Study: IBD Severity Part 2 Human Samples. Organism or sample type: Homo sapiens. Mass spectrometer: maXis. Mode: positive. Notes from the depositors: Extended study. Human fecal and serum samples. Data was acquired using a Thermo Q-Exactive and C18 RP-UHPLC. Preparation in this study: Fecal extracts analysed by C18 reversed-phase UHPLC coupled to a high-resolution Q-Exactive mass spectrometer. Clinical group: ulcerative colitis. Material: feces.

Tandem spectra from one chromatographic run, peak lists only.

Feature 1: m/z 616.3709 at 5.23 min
# m/e|relative abundance
73.029|9
80.054|11
87.044|11
89.060|55
102.068|42
117.091|6
124.081|48
133.086|100
134.090|7
144.077|20
146.094|29
155.100|11
166.090|22
168.107|12
177.112|60
188.104|20
199.123|7
210.117|14
221.137|19
232.129|6
265.163|6
437.234|6

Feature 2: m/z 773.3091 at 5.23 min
# m/e|relative abundance
73.029|11
80.054|15
87.045|19
89.060|78
102.069|40
124.080|48
133.086|99
144.078|33
146.095|20
155.099|18
166.090|14
168.108|13
177.112|49
188.104|23
221.135|20
311.143|17
313.156|19
597.270|73
598.276|34
755.289|20
756.302|9
773.302|100

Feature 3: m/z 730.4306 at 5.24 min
# m/e|relative abundance
73.029|8
80.055|9
87.044|10
89.060|39
102.068|24
117.090|11
124.081|31
133.086|100
134.089|8
144.077|16
146.094|33
155.099|15
166.089|20
168.107|16
177.112|62
188.103|20
190.120|10
199.126|11
210.117|16
221.138|20
232.131|9
265.164|11

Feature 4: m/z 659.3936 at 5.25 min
# m/e|relative abundance
80.055|10
87.044|11
89.060|51
102.068|34
117.091|8
124.081|48
131.070|8
133.086|100
144.077|20
146.094|26
155.100|16
166.090|24
168.109|11
177.112|57
178.116|6
188.103|16
190.122|9
199.127|9
210.116|9
221.139|16
232.130|9
254.143|9

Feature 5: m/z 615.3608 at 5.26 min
# m/e|relative abundance
73.029|11
80.055|15
87.045|17
89.060|56
102.068|27
117.091|7
124.082|36
133.086|100
144.077|23
146.094|26
155.099|15
166.091|29
168.108|13
177.113|63
188.105|19
199.126|7
210.118|15
221.138|14
232.129|11
254.143|9
613.177|7
613.340|8

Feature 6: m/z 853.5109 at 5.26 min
# m/e|relative abundance
87.044|10
89.060|61
102.068|20
124.082|30
131.067|15
133.086|100
134.089|16
146.093|41
155.098|16
166.090|21
177.113|72
188.104|16
199.126|21
210.115|23
212.132|17
221.138|36
223.125|11
243.153|10
254.145|18
265.164|18
267.170|10
309.189|11

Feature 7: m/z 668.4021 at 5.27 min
# m/e|relative abundance
73.029|14
73.065|10
80.054|19
87.044|19
89.060|70
102.068|38
117.091|11
124.081|42
133.086|100
134.089|13
144.077|24
146.095|27
155.100|12
166.090|20
168.106|12
177.112|66
188.104|22
199.125|9
210.116|11
221.138|19
232.130|17
254.142|10

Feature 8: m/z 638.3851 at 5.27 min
# m/e|relative abundance
73.029|11
80.055|11
87.045|11
89.060|46
102.068|28
117.091|9
124.081|39
133.086|100
134.091|8
144.077|21
146.094|24
155.099|15
166.091|24
168.109|9
175.095|7
177.113|53
188.102|15
210.117|12
221.138|16
232.129|8
254.142|8
635.520|8

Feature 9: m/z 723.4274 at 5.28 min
# m/e|relative abundance
80.055|14
87.044|18
89.059|54
102.068|27
124.081|58
133.086|100
144.077|28
146.094|34
155.101|15
166.090|42
168.108|26
177.112|88
178.116|17
188.103|42
190.119|16
199.126|21
210.117|24
221.139|34
232.128|25
243.151|12
254.146|27
265.162|16

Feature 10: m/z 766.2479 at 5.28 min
# m/e|relative abundance
73.029|42
73.065|14
80.055|22
89.060|60
102.066|44
117.091|18
124.080|60
131.070|10
133.086|100
137.062|8
144.080|23
146.094|37
155.099|18
166.089|13
168.106|11
177.111|59
188.103|15
210.114|10
221.135|9
232.130|15
313.156|14
714.393|11

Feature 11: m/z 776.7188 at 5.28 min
# m/e|relative abundance
80.054|16
89.060|48
102.067|14
117.093|20
124.081|42
133.086|93
144.077|20
146.095|33
155.098|21
166.090|18
168.109|20
177.112|100
188.105|18
199.124|20
210.116|21
221.138|44
232.132|19
243.150|13
265.169|21
597.264|18
773.305|36
774.304|31

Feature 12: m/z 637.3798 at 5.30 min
# m/e|relative abundance
73.029|10
80.055|19
87.044|10
89.060|63
102.068|34
117.092|8
124.081|53
131.070|9
133.086|100
144.078|25
146.095|25
155.099|20
166.091|36
168.107|16
177.113|56
188.104|24
199.125|11
210.116|20
221.139|21
254.143|10
265.163|9
635.374|9

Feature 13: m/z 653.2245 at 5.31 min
# m/e|relative abundance
80.055|9
87.045|12
89.060|50
102.067|35
124.081|44
131.071|9
133.086|100
134.089|11
144.077|18
146.095|27
155.100|20
166.090|32
168.107|14
175.093|9
177.112|67
188.103|25
199.123|11
210.116|15
221.139|19
232.130|15
235.791|10
265.160|10

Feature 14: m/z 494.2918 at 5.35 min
# m/e|relative abundance
73.030|8
87.045|7
89.060|20
124.080|5
133.087|4
137.067|5
146.095|6
177.114|6
192.095|4
207.051|5
251.079|10
262.125|4
277.097|5
305.914|4
476.268|6
492.258|5
494.285|100

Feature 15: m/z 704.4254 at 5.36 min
# m/e|relative abundance
80.055|14
87.044|19
89.060|72
102.068|29
117.093|18
124.080|40
131.072|14
133.086|100
144.077|38
146.095|37
155.098|29
166.089|45
168.107|18
177.113|78
188.103|46
199.127|17
210.117|24
232.130|11
243.149|11
254.143|18
265.164|17
644.012|31

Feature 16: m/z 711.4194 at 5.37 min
# m/e|relative abundance
80.055|11
87.044|12
89.060|42
102.067|34
124.080|42
133.086|100
144.078|16
146.094|44
155.100|18
166.089|31
168.109|14
175.097|11
177.112|55
188.104|26
199.123|10
210.116|25
221.140|21
232.128|12
243.153|9
250.816|8
254.144|9
309.191|11

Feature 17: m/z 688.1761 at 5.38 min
# m/e|relative abundance
80.055|11
87.044|14
89.059|43
102.069|26
124.081|53
133.087|100
144.079|17
146.096|15
155.100|16
166.089|32
168.107|16
175.092|7
177.113|56
188.104|25
190.120|14
193.115|7
199.126|15
210.119|21
221.138|20
232.128|13
235.794|10
265.165|11

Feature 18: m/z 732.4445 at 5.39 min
# m/e|relative abundance
87.045|12
89.060|48
102.068|13
117.093|12
124.080|24
133.086|100
144.079|22
146.094|34
155.098|21
166.090|25
168.108|18
175.099|10
177.113|60
188.103|15
199.125|16
210.115|22
212.132|11
221.137|10
232.126|18
254.144|19
265.155|11
713.423|13

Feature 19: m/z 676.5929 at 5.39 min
# m/e|relative abundance
80.056|9
87.043|16
89.060|43
102.068|25
124.081|40
131.071|7
133.086|100
134.091|8
144.078|15
146.094|13
155.100|20
166.091|19
168.107|12
177.113|57
188.104|19
210.118|14
221.139|9
232.133|9
235.794|9
243.150|7
254.143|10
329.112|8

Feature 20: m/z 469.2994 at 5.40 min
# m/e|relative abundance
215.179|5
321.257|8
339.268|17
340.271|5
397.272|20
414.300|100
415.303|32
416.306|5
432.315|4
454.293|20
455.297|4
469.295|8

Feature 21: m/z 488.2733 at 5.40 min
# m/e|relative abundance
85.030|4
89.059|4
103.037|7
124.082|5
162.113|59
163.115|9
233.075|5
324.165|5
408.261|7
426.203|10
426.264|9
444.275|5
452.248|18
452.745|9
460.272|5
461.749|6
462.291|7
463.301|5
470.256|45
471.271|9
479.770|8
488.268|100

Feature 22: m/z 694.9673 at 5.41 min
# m/e|relative abundance
89.060|65
102.067|34
124.081|26
133.086|100
144.077|40
146.094|27
155.098|27
166.090|21
168.107|15
175.096|19
177.113|74
188.104|22
199.127|12
210.118|18
221.140|24
232.133|21
243.154|14
254.143|17
299.139|20
414.305|28
432.307|13
469.296|20

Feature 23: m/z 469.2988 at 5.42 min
# m/e|relative abundance
229.156|5
252.153|5
304.191|5
306.211|5
318.211|5
320.231|6
321.261|12
332.223|8
339.267|21
361.102|5
394.196|5
397.272|50
398.273|7
411.862|6
414.301|100
415.303|37
441.150|5
442.275|6
454.294|67
455.293|6
460.286|8

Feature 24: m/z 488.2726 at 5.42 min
# m/e|relative abundance
58.043|6
89.058|10
100.993|8
162.112|95
163.115|14
174.077|6
177.113|6
190.124|8
217.007|5
262.124|6
313.146|7
316.984|6
324.165|6
452.243|25
454.185|5
462.284|7
470.258|34
471.252|7
488.268|100

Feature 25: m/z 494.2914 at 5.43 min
# m/e|relative abundance
89.059|11
189.040|6
251.083|7
254.990|5
409.178|6
476.272|7
494.287|100

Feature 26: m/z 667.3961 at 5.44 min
# m/e|relative abundance
80.055|15
87.044|16
89.060|49
102.068|20
124.082|41
131.069|7
133.087|100
144.077|24
146.094|25
155.100|15
166.090|39
168.107|10
175.098|9
177.112|60
188.103|29
199.127|7
210.118|11
221.140|25
232.130|14
236.127|8
254.144|9
265.143|7

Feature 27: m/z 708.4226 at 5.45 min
# m/e|relative abundance
73.028|9
87.043|13
89.059|32
102.068|25
124.081|30
133.086|100
144.078|22
146.094|21
155.099|15
166.091|23
168.108|8
175.089|12
177.112|66
188.105|21
190.124|9
199.125|13
210.117|10
221.140|23
232.130|15
254.145|8
265.147|10
276.160|9

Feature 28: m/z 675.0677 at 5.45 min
# m/e|relative abundance
80.055|12
87.044|19
89.059|57
102.068|38
124.080|48
131.072|11
133.085|87
134.087|17
144.078|23
146.094|33
155.098|21
166.091|26
175.093|14
177.112|100
188.103|25
190.119|10
199.125|14
210.117|22
219.125|10
221.136|42
254.143|22
276.153|11

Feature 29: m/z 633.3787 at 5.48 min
# m/e|relative abundance
80.056|11
89.060|56
102.068|54
117.090|15
124.081|45
131.069|14
133.086|100
144.076|37
146.094|27
155.099|27
166.090|42
175.093|9
177.112|66
188.104|27
190.120|9
199.124|15
210.116|25
232.127|13
235.794|11
254.142|14
276.154|12
339.132|10

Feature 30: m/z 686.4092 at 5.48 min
# m/e|relative abundance
80.055|12
87.043|8
89.060|55
102.067|22
117.094|10
124.082|25
133.086|100
134.091|7
144.077|34
146.095|25
155.100|22
166.094|13
168.106|18
177.112|40
188.102|28
190.119|12
199.128|7
210.116|16
221.137|22
243.151|10
254.146|9
266.187|7

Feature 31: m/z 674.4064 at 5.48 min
# m/e|relative abundance
87.045|11
89.060|59
102.068|35
124.082|39
133.086|100
144.077|25
146.095|40
155.100|31
166.089|33
168.107|9
175.096|10
177.113|73
188.104|24
190.120|12
199.124|9
210.117|17
221.138|27
232.129|16
235.795|9
254.142|30
329.111|8
393.214|8

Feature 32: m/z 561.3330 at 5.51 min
# m/e|relative abundance
80.055|16
87.044|15
89.061|70
102.068|65
111.073|12
117.093|11
124.082|49
131.073|13
133.087|100
134.088|10
144.076|21
146.094|42
155.099|25
166.091|23
168.106|12
177.112|61
178.114|10
188.104|14
193.111|11
210.117|17
221.140|27
525.298|13

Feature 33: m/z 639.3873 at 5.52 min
# m/e|relative abundance
73.029|10
80.055|16
89.060|54
102.068|34
124.081|45
131.073|12
133.085|100
144.077|31
146.095|11
155.100|13
166.090|27
168.109|9
175.094|15
177.112|65
188.103|18
210.118|19
219.111|9
221.137|14
232.132|20
254.145|9
265.149|10
276.158|9

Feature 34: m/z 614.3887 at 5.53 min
# m/e|relative abundance
80.056|9
89.059|50
102.068|23
124.080|34
131.071|10
133.086|100
144.077|40
146.094|23
155.099|15
166.091|19
168.107|14
177.113|66
188.104|11
193.113|9
210.117|11
221.136|17
232.129|10
254.144|15
276.153|7
383.324|9
393.208|8
559.363|7

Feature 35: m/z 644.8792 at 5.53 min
# m/e|relative abundance
80.054|15
87.044|12
89.059|58
102.069|47
124.081|45
131.069|15
133.087|100
144.078|33
146.094|33
155.098|24
166.089|28
177.113|65
188.102|26
199.126|16
210.117|25
212.130|12
221.137|22
232.131|27
235.795|14
254.139|11
265.163|10
525.289|12

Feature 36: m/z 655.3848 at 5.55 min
# m/e|relative abundance
73.029|23
89.059|64
102.069|26
117.091|13
124.080|53
131.069|17
133.086|100
144.079|31
146.093|52
155.102|31
166.091|35
168.107|15
175.095|22
177.113|86
188.105|32
190.120|26
210.121|16
221.138|32
232.130|19
254.143|25
265.160|16
276.156|13

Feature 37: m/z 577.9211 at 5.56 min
# m/e|relative abundance
73.029|11
80.055|24
87.045|17
89.060|37
102.068|32
117.090|12
124.081|41
133.086|100
134.089|8
144.077|40
146.093|9
155.097|14
166.090|25
168.107|10
175.093|7
177.113|41
188.102|17
210.116|25
221.138|21
254.143|18
283.178|7
525.289|7

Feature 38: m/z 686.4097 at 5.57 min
# m/e|relative abundance
73.028|10
80.054|11
89.061|32
102.068|12
117.090|11
124.082|25
131.071|18
133.086|100
144.078|19
146.094|13
155.100|11
166.090|13
168.108|14
175.095|17
177.112|65
188.105|17
199.125|14
210.117|16
221.131|10
232.130|14
237.872|8
463.246|8

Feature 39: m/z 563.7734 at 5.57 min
# m/e|relative abundance
73.028|9
80.054|12
87.044|11
89.060|64
102.068|15
124.081|24
133.086|100
144.078|17
146.092|35
155.100|27
166.092|24
168.105|9
175.088|12
177.112|42
188.103|43
190.104|10
221.134|12
232.127|13
265.154|9
276.161|10
279.819|12
437.235|11

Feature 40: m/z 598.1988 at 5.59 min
# m/e|relative abundance
80.054|18
87.045|12
89.060|100
102.069|29
111.074|12
124.080|24
133.086|88
134.087|13
144.078|28
146.093|15
155.098|11
159.102|8
166.092|21
168.107|11
177.111|58
188.101|13
190.121|16
196.089|14
221.134|13
232.131|11
331.174|9
569.320|8

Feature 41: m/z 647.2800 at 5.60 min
# m/e|relative abundance
89.060|64
102.067|28
124.081|48
133.086|100
134.089|12
144.077|20
146.095|30
155.100|30
166.090|27
177.112|73
188.102|13
190.120|12
210.118|12
221.136|24
254.142|21
285.122|14
299.140|61
441.169|15
443.182|24
470.290|13
644.012|51
645.015|13

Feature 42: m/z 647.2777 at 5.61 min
# m/e|relative abundance
73.030|8
80.054|7
87.045|7
89.060|30
102.068|11
124.080|12
133.086|28
166.089|8
177.112|9
188.103|9
190.087|6
205.098|6
286.130|7
299.139|100
300.145|16
301.116|11
326.129|6
327.131|15
329.151|8
441.167|11
443.190|6
647.272|30

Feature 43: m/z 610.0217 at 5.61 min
# m/e|relative abundance
87.044|8
89.060|57
102.067|27
117.093|8
124.081|47
133.087|100
144.077|20
146.094|31
155.099|20
157.093|8
166.090|29
168.106|9
175.096|9
177.113|57
188.104|24
190.118|8
199.098|14
210.116|14
221.139|25
232.131|15
254.146|10
525.286|12

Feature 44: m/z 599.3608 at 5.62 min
# m/e|relative abundance
89.060|43
102.068|47
111.072|14
124.081|47
133.086|100
134.091|11
144.077|35
146.093|32
155.098|23
166.090|10
175.089|12
177.113|62
188.103|26
210.117|27
221.117|18
221.137|18
232.131|20
254.144|11
265.140|14
349.179|10
419.223|11
597.274|31

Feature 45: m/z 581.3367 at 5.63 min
# m/e|relative abundance
73.028|20
80.054|8
87.046|19
89.060|100
102.068|32
113.060|10
124.081|30
133.086|86
143.069|10
144.076|44
146.095|15
157.086|8
166.090|38
177.112|41
188.110|14
196.088|12
210.115|17
219.113|9
221.138|9
233.072|24
277.100|8
419.226|9

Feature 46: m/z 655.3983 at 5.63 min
# m/e|relative abundance
73.029|9
80.055|9
87.042|10
89.060|44
102.068|26
117.093|12
124.082|44
133.086|100
134.089|9
144.076|31
146.096|16
155.100|14
166.090|25
168.108|11
177.113|54
199.124|9
210.117|11
221.141|15
232.131|9
276.161|12
309.176|11
475.166|9

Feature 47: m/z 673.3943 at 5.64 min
# m/e|relative abundance
80.055|11
89.060|51
90.062|9
102.067|26
117.093|10
124.082|26
133.086|100
144.076|14
146.095|25
166.090|16
177.113|48
188.103|20
199.124|24
210.115|19
221.118|10
221.137|14
232.136|13
254.144|23
271.155|7
287.169|9
309.190|7
630.986|7

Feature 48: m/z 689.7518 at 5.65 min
# m/e|relative abundance
80.056|12
87.047|9
89.059|46
102.068|24
111.073|7
124.081|24
133.085|100
146.095|32
155.099|13
165.083|7
166.091|27
168.106|9
177.112|72
178.116|10
188.104|14
190.124|11
210.118|13
221.138|17
236.126|12
394.219|8
409.880|7
657.360|10

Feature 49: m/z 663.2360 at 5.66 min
# m/e|relative abundance
89.059|36
102.069|25
124.081|25
131.070|12
133.086|100
144.077|30
146.091|17
155.101|12
166.093|26
168.107|13
175.092|17
177.112|70
188.103|39
199.124|26
210.118|26
221.138|23
232.127|13
235.792|21
254.142|26
265.143|13
287.149|9
298.672|10

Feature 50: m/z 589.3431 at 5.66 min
# m/e|relative abundance
73.027|12
80.053|14
87.046|16
89.060|56
102.068|75
117.090|20
124.080|56
131.070|21
133.086|100
134.088|13
144.077|32
146.093|28
155.099|22
166.090|40
175.092|24
177.113|92
178.119|13
188.102|20
210.117|22
221.136|18
232.132|18
525.291|13

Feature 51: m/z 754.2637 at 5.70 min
# m/e|relative abundance
89.060|30
102.068|5
131.068|4
133.085|15
144.077|14
166.091|6
177.113|11
188.110|6
221.138|6
273.124|7
286.132|30
287.138|9
299.138|100
300.141|26
317.098|8
329.094|4
450.117|27
451.116|9
452.121|8
468.123|6
584.263|53
585.264|20

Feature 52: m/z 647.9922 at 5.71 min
# m/e|relative abundance
89.060|74
102.069|42
117.092|10
124.080|43
133.085|100
144.076|44
146.093|40
155.100|15
166.090|26
168.105|31
177.113|49
188.103|49
190.120|14
199.093|10
210.117|35
221.133|20
232.130|13
254.142|32
313.154|20
437.235|12
569.319|12
645.017|13

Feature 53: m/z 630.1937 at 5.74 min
# m/e|relative abundance
73.064|8
80.054|16
89.059|39
102.067|15
117.090|12
124.081|40
133.087|100
134.089|11
144.078|20
146.094|17
149.086|9
155.102|20
166.089|31
177.113|49
188.105|31
199.127|9
208.127|9
210.115|30
221.138|12
232.133|10
254.146|14
313.156|9

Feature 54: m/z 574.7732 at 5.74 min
# m/e|relative abundance
80.057|18
89.060|57
102.068|28
115.075|6
117.090|6
124.080|48
133.086|100
144.076|22
146.096|12
155.100|13
166.091|20
168.108|13
175.093|6
177.112|40
178.119|6
188.102|9
204.802|6
219.120|8
221.139|9
221.926|5
232.132|12
513.276|5

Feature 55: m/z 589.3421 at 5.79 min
# m/e|relative abundance
80.055|8
89.060|62
102.068|34
124.080|29
133.086|100
144.077|15
146.093|11
155.099|19
166.091|27
168.107|14
177.112|45
188.103|17
199.126|9
210.115|12
232.128|9
254.146|13
309.195|11
345.148|10
393.212|12
415.248|9
437.192|15
560.816|8

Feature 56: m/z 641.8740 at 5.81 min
# m/e|relative abundance
73.031|9
87.045|8
89.060|61
102.067|43
124.081|29
133.087|100
144.077|29
146.094|37
155.100|17
165.082|8
166.089|27
168.108|12
175.089|10
177.115|41
188.101|26
210.117|25
221.135|11
232.129|11
254.140|8
265.145|11
279.818|8
437.193|12

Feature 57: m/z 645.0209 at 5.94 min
# m/e|relative abundance
87.044|17
89.060|81
102.068|41
115.074|14
124.081|43
133.086|100
144.076|43
146.096|42
155.098|20
166.090|45
168.107|13
177.113|75
178.115|14
188.102|41
190.125|16
199.127|18
210.115|38
221.135|26
232.133|20
265.145|17
265.163|15
645.012|34

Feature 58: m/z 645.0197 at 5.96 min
# m/e|relative abundance
73.064|15
87.044|9
89.060|65
102.069|24
124.081|31
133.086|100
144.077|29
146.095|31
155.100|29
166.088|21
168.108|18
175.093|10
177.112|52
187.100|9
188.105|19
191.769|12
210.118|23
221.118|17
235.792|9
276.156|10
525.282|14
645.012|10

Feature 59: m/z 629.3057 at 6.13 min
# m/e|relative abundance
87.043|8
89.059|29
102.068|13
111.073|10
124.082|12
133.085|29
144.078|22
146.091|18
166.090|17
168.107|13
177.112|30
210.119|13
216.974|7
221.112|8
225.102|7
243.107|7
263.149|6
285.129|15
313.154|100
314.159|18
315.368|6
317.149|26

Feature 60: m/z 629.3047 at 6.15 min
# m/e|relative abundance
73.028|4
80.056|4
87.044|6
89.061|21
102.066|8
133.087|28
134.087|4
146.092|9
166.089|9
177.111|7
188.104|6
199.098|6
210.117|8
241.130|5
243.114|9
285.122|11
286.126|5
313.154|100
314.159|20
317.148|15
318.152|4
508.206|4

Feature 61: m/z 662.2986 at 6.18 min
# m/e|relative abundance
89.062|13
102.066|10
133.087|14
144.078|10
146.093|9
166.091|16
177.114|26
190.082|6
210.121|10
271.144|7
277.105|6
299.103|8
301.151|6
313.156|100
314.160|24
328.156|8
331.134|8
455.184|19
456.183|9
457.194|17
601.682|7
626.350|7

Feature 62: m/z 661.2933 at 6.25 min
# m/e|relative abundance
80.054|4
87.045|5
133.087|6
166.087|5
190.085|7
255.115|6
283.108|5
299.138|7
303.136|5
313.154|100
314.159|23
315.134|11
331.127|6
341.150|8
423.154|5
427.186|4
455.182|13
456.175|5
457.198|14
661.287|47

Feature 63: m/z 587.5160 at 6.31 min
# m/e|relative abundance
73.028|20
80.055|14
87.045|14
89.060|80
102.067|33
117.092|10
124.082|43
133.086|100
134.090|10
144.077|40
146.093|24
155.100|17
166.091|31
175.088|12
177.113|48
178.115|13
188.103|35
210.121|11
221.135|21
232.132|16
254.144|10
393.213|10
